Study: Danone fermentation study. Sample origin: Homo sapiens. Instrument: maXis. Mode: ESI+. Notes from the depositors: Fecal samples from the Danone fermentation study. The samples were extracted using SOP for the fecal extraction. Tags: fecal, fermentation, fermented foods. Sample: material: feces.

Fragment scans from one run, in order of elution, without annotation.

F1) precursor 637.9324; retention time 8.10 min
87.0441 (999); 226.9546 (359); 294.9247 (205); 325.1870 (295); 329.2340 (243); 338.1092 (250); 635.4377 (301); 635.5118 (230); 636.1447 (378); 637.9294 (435)

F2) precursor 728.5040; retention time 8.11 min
320.8602 (58); 351.2632 (56); 699.9916 (87); 724.9512 (110); 725.4758 (99); 725.8253 (156); 726.1634 (89); 726.5225 (61); 726.8223 (85); 728.4965 (999)

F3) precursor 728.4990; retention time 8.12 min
117.0896 (66); 175.1320 (81); 184.8871 (76); 724.4785 (74); 724.6031 (129); 725.5038 (118); 725.6270 (69); 725.8527 (142); 726.0200 (69); 728.5007 (999)

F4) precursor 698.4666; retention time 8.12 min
115.0754 (49); 226.9545 (72); 360.7726 (63); 384.3473 (48); 665.5865 (63); 675.9510 (56); 696.0008 (94); 696.4934 (74); 696.6310 (57); 698.4742 (999)

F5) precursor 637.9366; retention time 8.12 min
87.0433 (999); 226.9516 (215); 337.1068 (279); 362.9318 (283); 611.2913 (158); 634.9271 (261); 635.4196 (200); 635.4579 (190); 636.4180 (200); 637.9305 (548)

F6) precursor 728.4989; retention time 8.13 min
117.0899 (34); 724.6069 (217); 724.9587 (39); 725.4830 (40); 725.6078 (83); 725.8292 (51); 726.0135 (84); 726.1646 (41); 726.5005 (32); 728.5000 (999)

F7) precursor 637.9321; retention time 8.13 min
87.0437 (479); 171.7966 (154); 226.9497 (234); 261.1417 (143); 329.2370 (182); 430.9193 (168); 617.4054 (192); 617.9084 (213); 618.4191 (238); 637.9316 (999)

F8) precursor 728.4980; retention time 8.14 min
117.0930 (32); 175.1346 (27); 724.6044 (61); 724.9735 (18); 725.5037 (23); 725.6106 (41); 725.8320 (26); 726.0206 (77); 726.5228 (55); 728.4995 (999)

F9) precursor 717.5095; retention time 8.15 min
117.0882 (214); 175.1306 (469); 186.1237 (999); 215.1480 (180); 226.9560 (316); 233.1758 (340); 244.1593 (241); 430.2862 (150); 684.4455 (207); 714.4809 (139)

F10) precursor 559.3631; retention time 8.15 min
158.9658 (397); 226.9585 (617); 246.0929 (441); 282.0659 (426); 284.9079 (441); 311.9312 (426); 352.9179 (514); 536.3502 (514); 556.4287 (661); 557.4424 (999)

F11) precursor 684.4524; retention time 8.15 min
87.0434 (37); 365.1518 (56); 366.1342 (40); 367.1612 (70); 387.2399 (41); 619.4304 (48); 681.9551 (60); 682.0797 (57); 682.4516 (57); 684.4548 (999)

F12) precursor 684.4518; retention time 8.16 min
101.0730 (69); 229.1426 (78); 337.1009 (68); 661.4526 (54); 661.9550 (58); 681.4265 (81); 682.4347 (70); 682.4700 (63); 682.9120 (54); 684.4591 (999)

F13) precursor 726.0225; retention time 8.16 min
117.0906 (606); 166.1315 (274); 175.1328 (599); 226.9523 (436); 505.3255 (262); 718.0042 (262); 723.3881 (606); 723.4992 (262); 723.5980 (999); 724.4626 (852)

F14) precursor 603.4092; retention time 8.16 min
184.8881 (36); 252.8782 (45); 261.1234 (46); 264.1874 (72); 324.7549 (39); 358.9697 (40); 440.2245 (36); 522.0002 (38); 601.4198 (111); 603.4109 (999)

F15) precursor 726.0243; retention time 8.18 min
117.0902 (413); 175.1292 (251); 448.2996 (201); 563.3856 (260); 593.3327 (190); 621.3248 (310); 723.3956 (469); 723.6000 (580); 724.4654 (999); 726.0282 (845)

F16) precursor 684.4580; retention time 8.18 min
101.0935 (47); 158.9626 (75); 184.8909 (45); 381.3755 (50); 673.4498 (54); 680.9582 (69); 681.4496 (72); 681.9489 (42); 682.4943 (49); 684.4558 (999)

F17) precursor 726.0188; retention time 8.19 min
99.0804 (246); 117.0925 (317); 233.1722 (365); 244.1720 (276); 273.1884 (261); 447.2872 (246); 621.4083 (353); 723.6005 (605); 724.4690 (625); 726.0259 (999)

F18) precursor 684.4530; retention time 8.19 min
157.1232 (51); 158.9619 (45); 233.1734 (45); 366.1424 (75); 680.9328 (52); 681.4287 (77); 681.6408 (84); 682.4750 (89); 682.6612 (58); 684.4518 (999)

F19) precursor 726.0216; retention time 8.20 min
117.0906 (757); 175.1342 (387); 215.1466 (318); 233.1688 (273); 244.1655 (543); 302.2119 (254); 563.3790 (275); 722.5943 (724); 724.4663 (840); 726.0206 (999)

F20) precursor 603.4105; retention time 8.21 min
99.0796 (55); 117.0926 (40); 157.1230 (51); 200.9460 (48); 371.2340 (40); 510.3251 (40); 600.4116 (44); 601.4251 (55); 601.4601 (43); 603.4050 (999)

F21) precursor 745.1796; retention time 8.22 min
200.9470 (62); 233.1797 (62); 311.3063 (64); 313.1922 (65); 472.8987 (67); 621.4222 (62); 737.4906 (87); 741.5315 (64); 743.5295 (83); 745.1829 (999)

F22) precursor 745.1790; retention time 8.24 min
158.9632 (101); 200.9593 (109); 267.1747 (107); 563.3743 (133); 656.0042 (105); 679.4829 (117); 699.2872 (90); 743.4727 (117); 743.5065 (165); 745.1802 (999)

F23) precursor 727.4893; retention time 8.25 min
175.1302 (89); 273.1893 (121); 331.2256 (118); 447.2976 (83); 599.4272 (93); 724.4673 (206); 724.9656 (162); 725.4692 (152); 725.8278 (116); 727.4928 (999)

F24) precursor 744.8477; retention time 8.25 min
186.1297 (85); 226.9490 (168); 467.3085 (77); 600.4199 (63); 691.1570 (60); 696.7059 (72); 741.4764 (72); 742.4965 (107); 743.1937 (68); 744.8414 (999)

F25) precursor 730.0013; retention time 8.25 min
727.4929 (252); 727.9926 (184); 728.4987 (999); 729.9993 (97)

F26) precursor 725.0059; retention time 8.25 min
115.0754 (519); 157.1243 (781); 184.8875 (775); 186.1259 (538); 215.1429 (525); 719.0198 (455); 721.5805 (730); 722.5743 (538); 723.3971 (634); 725.0164 (999)

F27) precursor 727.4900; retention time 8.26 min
244.1640 (55); 337.1079 (57); 563.3797 (68); 599.4342 (54); 724.4669 (146); 724.9719 (92); 725.4672 (72); 725.5101 (98); 725.9894 (55); 727.4918 (999)

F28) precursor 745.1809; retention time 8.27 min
117.0909 (101); 128.9551 (88); 363.9260 (68); 408.2715 (80); 466.6598 (103); 540.8913 (90); 737.5203 (76); 743.1910 (120); 743.5247 (141); 745.1827 (999)

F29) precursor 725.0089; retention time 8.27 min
175.1320 (999); 184.8907 (465); 233.1679 (386); 244.1629 (969); 331.2325 (573); 337.1082 (425); 389.2519 (811); 680.4750 (573); 685.4440 (395); 723.4830 (465)

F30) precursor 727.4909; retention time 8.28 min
81.0690 (34); 337.1057 (68); 599.4410 (38); 717.5131 (49); 724.4656 (82); 724.9650 (77); 725.0151 (43); 725.4870 (50); 725.5283 (33); 727.4921 (999)
